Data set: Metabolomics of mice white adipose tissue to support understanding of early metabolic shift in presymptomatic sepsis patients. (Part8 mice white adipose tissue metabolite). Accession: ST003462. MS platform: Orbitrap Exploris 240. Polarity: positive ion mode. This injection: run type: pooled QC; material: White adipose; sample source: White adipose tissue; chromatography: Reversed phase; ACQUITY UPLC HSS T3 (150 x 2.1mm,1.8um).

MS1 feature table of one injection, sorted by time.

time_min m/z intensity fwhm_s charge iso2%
8.36 964.584 2.6e5 3 - -
8.36 460.781 2.1e5 13 - -
8.36 782.570 1.3e5 7 - -
8.36 225.132 1.1e5 31 - -
8.37 876.532 7.9e5 3 1 -
8.37 211.169 4.4e5 11 - -
8.37 307.248 2.8e5 5 - -
8.37 115.039 2.7e5 3 - -
8.37 416.756 2.0e5 3 - -
8.37 222.112 1.6e5 56 - -
8.37 172.152 1.4e5 40 - -
8.37 183.138 1.2e5 14 - -
8.37 99.080 1.0e5 29 - -
8.37 255.158 9.0e4 27 - -
8.37 281.210 8.6e4 11 - -
8.38 175.096 7.6e5 3 - -
8.38 297.204 6.3e5 72 1 -
8.38 403.257 6.3e5 3 2 -
8.38 119.034 4.8e5 3 - -
8.38 101.023 4.5e5 3 - -
8.38 269.173 3.7e5 5 - -
8.38 253.141 2.9e5 4 - -
8.38 392.243 2.2e5 3 - -
8.38 157.086 1.8e5 5 - -
8.38 394.743 1.6e5 3 - -
8.38 313.237 1.4e5 7 - -
8.38 512.795 1.3e5 11 - -
8.38 295.226 1.3e5 19 - -
8.38 335.220 1.3e5 3 - -
8.38 221.154 9.2e4 8 - -
8.39 480.296 6.4e5 3 1 -
8.39 436.269 4.1e5 3 - -
8.39 275.222 2.1e5 59 - -
8.39 368.425 9.7e4 23 - -
8.39 289.179 9.4e4 6 - -
8.40 134.959 9.3e4 10 - -
8.41 367.257 4.4e5 3 - -
8.41 478.293 4.0e5 3 - -
8.41 221.190 8.6e4 7 - -
8.41 364.834 8.2e4 5 - -
8.42 86.060 2.5e5 4 - -
8.42 216.196 1.7e5 3 - -
8.42 233.154 1.5e5 3 - -
8.42 281.117 1.4e5 3 - -
8.42 217.068 1.2e5 41 - -
8.42 104.071 1.1e5 4 - -
8.42 163.112 9.2e4 5 - -
8.44 183.102 4.9e5 5 - -
8.44 256.191 4.4e5 3 - -
8.44 330.227 3.2e5 3 - -
8.44 296.222 3.1e5 3 - -
8.44 165.091 2.5e5 4 - -
8.44 359.291 1.1e5 3 - -
8.44 293.210 8.2e4 5 - -
8.44 167.070 8.1e4 3 - -
8.45 205.159 8.1e5 3 - -
8.45 310.201 7.5e5 3 - -
8.45 368.301 4.1e5 3 - -
8.45 135.080 3.9e5 4 - -
8.45 265.180 2.6e5 3 - -
8.45 315.157 1.9e5 3 - -
8.45 725.521 1.6e5 20 - -
8.45 211.206 1.0e5 16 - -
8.45 151.112 9.6e4 27 - -
8.45 275.258 7.8e4 9 - -
8.47 301.248 6.5e5 3 - -
8.47 289.194 2.4e5 3 - -
8.47 234.162 1.5e5 3 - -
8.47 444.807 1.2e5 36 - -
8.47 298.207 9.2e4 19 - -
8.48 165.055 3.6e5 4 - -
8.48 253.143 3.6e5 4 - -
8.48 197.081 2.7e5 3 - -
8.48 283.263 2.5e5 59 - -
8.48 307.248 2.2e5 3 - -
8.48 450.771 1.9e5 9 2 -
8.48 235.133 1.2e5 3 - -
8.49 263.889 1.2e5 36 - -
8.49 163.148 9.7e4 4 - -
8.49 521.328 8.6e4 7 - -
8.50 365.278 7.1e5 3 - -
8.50 240.232 3.4e5 3 - -
8.50 293.175 2.2e5 3 - -
8.50 123.055 7.0e4 5 - -
8.51 280.248 7.5e5 3 - -
8.51 186.185 3.6e5 3 - -
8.51 279.195 1.4e5 5 - -
8.51 249.206 8.1e4 6 - -
8.51 137.096 7.8e4 19 - -
8.52 238.144 7.5e5 3 - -
8.52 263.222 5.3e5 4 - -
8.52 294.206 4.4e5 4 - -
8.52 320.243 3.6e5 7 - -
8.52 315.135 3.5e5 4 - -
8.52 304.248 2.1e5 57 - -
8.52 316.321 9.8e4 3 - -
8.52 215.164 9.8e4 5 - -
8.53 367.246 2.0e5 5 - -
8.53 313.237 1.6e5 6 - -
8.53 327.253 1.3e5 7 - -
8.53 103.075 1.3e5 6 - -
8.53 288.922 1.2e5 27 - -
8.53 217.159 1.0e5 5 - -
8.55 230.211 3.8e5 4 - -
8.55 87.084 1.8e5 4 - -
8.55 281.173 1.1e5 8 - -
8.55 335.220 1.0e5 7 - -
8.55 478.322 1.0e5 3 - -
8.55 146.974 9.8e4 24 - -
8.55 309.242 9.4e4 3 - -
8.55 565.353 8.0e4 8 - -
8.55 163.075 7.9e4 3 - -
8.56 253.214 2.6e5 7 - -
8.56 203.081 1.1e5 20 - -
8.56 395.363 1.1e5 3 - -
8.56 392.288 7.5e4 14 - -
8.57 339.216 1.2e5 3 - -
8.57 219.195 9.2e4 4 - -
8.57 600.698 8.4e4 11 - -
8.57 70.065 7.6e4 11 - -
8.58 264.873 2.1e5 60 - -
8.58 581.356 1.0e5 3 - -
8.59 704.010 1.2e5 12 - -
8.59 537.329 1.1e5 3 - -
8.59 263.200 9.7e4 5 - -
8.59 372.892 7.3e4 16 - -
8.60 699.266 8.0e4 14 - -
8.61 256.300 8.4e5 5 1 -
8.61 682.290 5.1e5 57 - -
8.61 187.133 8.1e4 11 - -
8.61 387.214 7.6e4 17 - -
8.61 199.126 7.5e4 7 - -
8.61 288.253 7.4e4 5 - -
8.61 441.298 7.3e4 9 - -
8.62 241.216 1.9e5 28 - -
8.62 213.185 1.6e5 18 - -
8.62 99.044 9.0e4 19 - -
8.62 548.504 8.9e4 18 - -
8.62 267.268 8.6e4 17 - -
8.62 282.204 7.0e4 13 - -
8.63 279.195 1.5e5 4 - -
8.63 282.883 1.1e5 22 - -
8.63 200.128 9.5e4 20 - -
8.63 175.090 8.1e4 16 - -
8.64 247.167 1.9e5 4 - -
8.64 207.174 1.6e5 5 - -
8.65 255.123 1.7e5 3 - -
8.65 337.246 1.6e5 5 - -
8.65 332.331 1.1e5 3 - -
8.65 84.044 1.0e5 19 - -
8.65 520.333 9.7e4 16 - -
8.65 758.570 9.1e4 8 - -
8.65 89.071 8.7e4 18 - -
8.65 123.055 7.0e4 3 - -
8.67 267.157 8.1e5 3 - -
8.67 189.112 7.1e5 3 - -
8.67 129.055 6.0e5 3 - -
8.67 101.060 3.4e5 5 - -
8.67 316.321 2.0e5 3 - -
8.67 683.293 1.8e5 55 - -
8.67 248.900 9.2e4 23 - -
8.68 233.190 1.2e5 5 - -
8.68 281.138 9.7e4 3 - -
8.69 337.235 5.0e5 3 - -
8.69 332.280 5.0e5 3 - -
8.69 279.232 4.6e5 3 - -
8.69 297.242 4.5e5 3 - -
8.69 699.266 9.3e4 5 - -
8.69 125.096 8.7e4 22 - -
8.69 197.154 8.6e4 7 - -
8.70 382.295 4.4e5 4 1 -
8.70 315.253 3.3e5 3 - -
8.70 181.159 2.0e5 4 - -
8.70 163.148 1.3e5 11 - -
8.71 315.264 7.5e5 7 1 -
8.71 287.269 7.8e4 6 - -
8.72 221.190 1.6e5 5 - -
8.72 485.811 1.3e5 41 - -
8.72 499.314 8.6e4 11 - -
8.72 521.328 8.4e4 4 - -
8.72 275.258 7.2e4 5 - -
8.73 186.185 2.1e5 4 - -
8.73 425.775 1.5e5 9 - -
8.73 253.143 1.1e5 3 - -
8.73 543.340 1.0e5 9 - -
8.73 158.096 9.4e4 28 - -
8.73 72.044 8.1e4 5 - -
8.73 86.060 7.8e4 4 - -
8.74 288.253 3.3e5 4 - -
8.74 281.210 1.1e5 7 - -
8.74 158.154 9.8e4 23 - -
8.74 282.279 8.4e4 3 - -
8.74 213.160 7.0e4 6 - -
8.75 219.174 4.9e5 5 - -
8.75 279.204 3.8e5 3 - -
8.75 553.408 1.4e5 10 - -
8.75 343.154 1.1e5 3 - -
8.75 119.085 9.2e4 5 - -
8.76 212.201 4.7e5 3 - -
8.76 98.984 4.1e5 3 - -
8.76 163.075 2.9e5 4 - -
8.76 177.127 2.8e5 4 - -
8.76 211.109 2.7e5 6 - -
8.76 131.961 1.1e5 30 - -
8.77 313.274 1.8e5 45 - -
8.77 176.972 1.4e5 41 - -
8.80 413.320 8.3e5 4 - -
8.80 581.232 5.7e5 5 1 -
8.80 474.354 5.4e5 5 - -
8.80 901.532 4.8e5 3 - -
8.80 457.358 4.8e5 5 - -
8.80 503.290 4.4e5 5 - -
8.80 431.319 4.4e5 4 - -
8.81 412.336 8.3e5 3 - -
8.81 213.149 8.1e5 5 - -
8.81 657.428 8.0e5 3 2 -
8.81 868.656 7.5e5 3 1 -
8.81 107.588 6.5e5 4 - -
8.81 513.245 6.4e5 4 - -
8.81 394.303 5.9e5 3 - -
8.81 646.937 4.5e5 3 - -
8.81 497.272 4.2e5 5 - -
8.81 509.389 3.7e5 3 - -
8.81 684.387 3.6e5 3 - -
8.81 210.668 3.5e5 3 - -
8.81 426.322 3.2e5 3 - -
8.81 91.961 3.0e5 3 - -
8.81 155.047 2.0e5 8 - -
8.82 846.611 7.5e5 3 - -
8.82 316.321 7.0e5 3 - -
8.82 613.169 6.3e5 5 - -
8.82 839.640 4.5e5 3 1 -
8.82 878.547 4.4e5 3 - -
8.82 427.327 3.7e5 4 - -
8.82 136.022 2.8e5 6 - -
8.83 267.172 6.0e5 4 - -
8.83 499.265 3.3e5 4 - -
8.83 635.152 2.7e5 5 - -
8.84 349.259 6.7e5 3 - -
8.85 387.214 6.9e5 3 - -
8.85 310.201 3.1e5 3 - -
8.85 239.070 2.8e5 3 - -
8.85 115.075 1.1e5 32 - -
8.86 265.216 4.8e5 4 - -
8.86 248.258 4.2e5 3 - -
8.86 277.237 1.9e5 3 - -
8.87 195.102 5.0e5 3 - -
8.87 177.091 2.1e5 3 - -
8.87 228.232 9.2e4 3 - -
8.87 239.200 8.7e4 18 - -
8.87 99.080 7.8e4 9 - -
8.88 269.248 5.6e5 5 1 -
8.88 223.097 3.7e5 3 - -
8.88 548.504 8.8e4 12 - -
8.90 413.266 9.7e4 11 - -
8.91 332.292 3.1e5 7 - -
8.91 309.119 2.9e5 3 - -
8.91 445.276 1.8e5 5 - -
8.91 239.163 1.1e5 11 - -
8.91 153.091 9.8e4 11 - -
8.91 273.185 8.3e4 5 - -
8.92 383.204 8.4e5 3 - -
8.92 203.128 4.0e5 4 - -
8.92 374.326 1.8e5 3 - -
8.92 185.081 1.3e5 3 - -
8.92 326.146 1.2e5 7 - -
8.92 175.090 8.0e4 11 - -
8.93 129.055 6.9e5 4 - -
8.93 281.173 4.0e5 4 - -
8.93 381.298 3.1e5 13 - -
8.93 143.070 2.5e5 9 - -
8.93 378.249 2.3e5 3 - -
8.93 111.044 2.1e5 4 - -
8.93 654.259 1.4e5 9 - -
8.93 250.178 1.4e5 12 - -
8.93 102.128 1.2e5 11 - -
8.93 168.919 1.2e5 11 - -
8.93 537.536 9.9e4 5 - -
8.93 86.060 8.2e4 5 - -
8.93 112.039 7.7e4 7 - -
8.93 600.697 7.4e4 6 - -
8.94 298.082 8.3e5 4 - -
8.94 299.062 6.8e5 3 - -
8.94 299.079 6.1e5 3 - -
8.94 411.094 5.3e5 3 - -
8.94 181.071 3.6e5 4 - -
8.94 163.061 3.4e5 3 - -
8.94 281.051 2.5e5 3 - -
8.94 224.063 2.4e5 3 - -
8.94 225.060 1.9e5 3 - -
8.94 406.138 1.9e5 3 - -
8.94 420.154 1.8e5 3 - -
8.94 683.294 1.7e5 13 - -
8.94 217.068 9.9e4 11 - -
8.95 325.200 9.0e4 5 - -
8.95 70.065 7.1e4 9 - -
8.95 225.148 7.1e4 9 - -
8.96 330.210 1.7e5 6 - -
8.96 115.038 1.5e5 5 - -
8.96 209.190 1.2e5 12 - -
8.96 521.328 7.8e4 9 - -
8.96 193.143 7.0e4 8 - -
8.97 181.050 5.1e5 3 - -
8.97 317.115 4.0e5 3 - -
8.97 227.201 3.1e5 6 - -
8.97 241.216 2.3e5 5 - -
8.97 281.209 1.6e5 6 - -
8.97 335.165 1.3e5 4 - -
8.97 366.865 1.1e5 11 - -
8.97 565.567 9.7e4 9 - -
8.98 233.211 5.6e5 3 - -
8.98 359.291 3.3e5 4 - -
8.98 207.174 1.7e5 18 - -
8.98 699.266 9.6e4 7 - -
8.98 424.363 7.3e4 10 - -
8.99 332.331 2.5e5 3 - -
8.99 226.141 1.3e5 12 - -
8.99 313.330 8.2e4 9 - -
8.99 89.071 7.5e4 4 - -
9.01 277.237 3.1e5 3 - -
9.01 217.143 2.9e5 5 - -
9.01 711.505 1.0e5 5 - -
9.01 149.961 7.0e4 3 - -
9.02 399.235 6.9e5 4 1 -
9.02 359.243 3.3e5 4 - -
9.02 394.280 9.7e4 3 - -
9.02 277.180 9.3e4 3 - -
9.03 293.209 2.3e5 5 - -
9.03 158.154 1.1e5 10 - -
9.03 190.077 9.5e4 11 - -
9.04 285.242 8.6e5 4 - -
9.04 248.900 1.2e5 11 - -
9.04 227.127 1.0e5 13 - -
9.04 557.349 8.5e4 6 - -
9.05 253.143 1.4e5 9 - -
9.05 141.091 1.2e5 12 - -
9.05 299.258 1.0e5 21 - -
9.05 98.096 1.0e5 23 - -
9.05 520.333 9.3e4 8 - -
9.05 543.340 9.0e4 12 - -
9.06 275.222 7.2e5 4 - -
9.06 183.174 2.2e5 7 - -
9.06 195.138 1.2e5 13 - -
9.06 565.354 1.1e5 11 - -
9.07 275.258 6.6e5 4 - -
9.07 292.285 6.2e5 4 - -
9.07 355.215 4.0e5 3 - -
9.07 316.321 2.1e5 3 - -
9.07 135.080 1.9e5 3 - -
9.07 410.292 1.5e5 4 - -
9.07 399.179 1.5e5 3 - -
9.07 396.241 1.5e5 5 - -
9.07 316.284 1.4e5 3 - -
9.07 225.185 1.4e5 9 - -
9.08 719.491 7.9e5 4 1 -
9.08 397.236 6.8e5 6 1 -
9.08 392.281 6.7e5 5 - -
9.08 357.244 5.0e5 4 - -
9.08 406.297 3.4e5 5 - -
9.08 415.247 3.1e5 6 - -
9.08 727.479 3.0e5 3 - -
9.08 411.253 2.1e5 5 - -
9.08 659.481 1.8e5 26 2 -
9.08 538.145 1.5e5 3 - -
9.08 165.091 1.2e5 21 - -
9.08 120.102 1.1e5 22 - -
9.08 92.811 1.1e5 3 - -
9.08 125.096 1.0e5 22 - -
9.09 375.255 3.3e5 5 - -
9.09 131.070 1.9e5 7 - -
9.09 394.316 1.7e5 3 - -
9.09 130.086 1.6e5 26 - -
9.09 405.301 1.3e5 3 - -
9.11 321.167 6.8e5 4 - -
9.11 299.062 2.7e5 4 - -
9.11 298.877 1.2e5 24 - -
9.11 84.081 1.2e5 23 - -
9.13 297.082 7.9e5 4 1 -
9.13 592.129 2.4e5 3 - -
9.13 788.203 1.3e5 7 - -
9.13 277.179 8.2e4 5 - -
9.14 363.320 8.5e5 3 1 -
9.14 421.323 6.9e5 3 1 -
9.14 345.309 1.7e5 3 - -
9.14 332.860 1.0e5 5 - -
9.14 654.259 9.3e4 7 - -
9.15 163.112 1.9e5 9 - -
9.15 834.214 1.6e5 14 - -
9.15 158.154 9.6e4 7 - -
9.16 361.327 1.1e5 8 - -
9.16 376.298 9.8e4 5 - -
9.17 247.227 8.2e5 7 1 -
9.17 660.487 1.2e5 14 - -
9.17 236.072 1.1e5 7 - -
9.17 264.253 1.0e5 4 - -
9.17 97.065 9.4e4 8 - -
9.18 423.241 6.0e5 4 1 -
9.18 746.614 3.5e5 4 - -
9.18 467.205 3.3e5 3 - -
9.18 787.981 2.8e5 19 - -
